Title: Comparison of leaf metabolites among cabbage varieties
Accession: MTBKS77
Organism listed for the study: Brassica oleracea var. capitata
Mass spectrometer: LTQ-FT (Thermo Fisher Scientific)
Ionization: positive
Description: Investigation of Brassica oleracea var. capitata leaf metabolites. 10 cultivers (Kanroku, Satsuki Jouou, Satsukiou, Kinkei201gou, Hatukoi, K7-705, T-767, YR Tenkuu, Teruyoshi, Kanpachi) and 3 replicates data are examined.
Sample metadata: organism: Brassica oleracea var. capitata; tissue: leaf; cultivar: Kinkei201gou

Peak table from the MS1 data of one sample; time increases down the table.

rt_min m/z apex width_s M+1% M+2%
21.79 758.250 4.2e4 9 - -
21.79 359.749 1.2e4 13 - -
21.82 309.997 1.2e4 18 - -
21.82 469.347 8.0e3 15 - -
21.85 818.412 2.8e4 71 - -
21.85 1118.646 1.7e4 259 - -
21.85 199.029 9.4e3 17 - -
21.88 249.206 1.6e4 28 - -
21.92 1118.764 8.7e3 115 - -
21.95 391.284 7.4e3 48 - -
22.00 223.474 8.7e3 37 - -
22.00 810.955 8.5e3 11 - -
22.00 469.340 8.3e3 74 - -
22.00 1101.768 7.9e3 20 - -
22.00 1132.740 7.5e3 22 - -
22.07 266.232 4.6e4 68 - -
22.07 1146.752 2.8e4 54 - -
22.07 834.407 1.1e4 51 - -
22.07 626.278 8.6e3 17 - -
22.10 381.035 2.6e4 26 - -
22.10 224.185 2.1e4 64 - -
22.10 360.150 6.9e3 33 - -
22.13 1495.817 1.5e4 11 - -
22.13 540.604 9.9e3 13 - -
22.13 540.593 7.4e3 31 96 -
22.13 579.269 7.2e3 37 - -
22.25 199.029 1.4e4 28 - -
22.25 359.745 1.1e4 18 - -
22.25 810.955 7.9e3 39 - -
22.31 1147.757 2.2e4 13 - -
22.31 1104.705 1.0e4 53 - -
22.35 382.029 2.0e4 53 - -
22.35 308.000 1.1e4 10 - -
22.35 142.097 8.5e3 16 - -
22.35 381.026 6.7e3 48 - -
22.38 381.035 2.8e4 20 - -
22.38 380.037 1.3e4 39 - -
22.38 198.185 8.9e3 28 - -
22.43 811.440 8.8e3 44 - -
22.43 207.159 7.3e3 26 - -
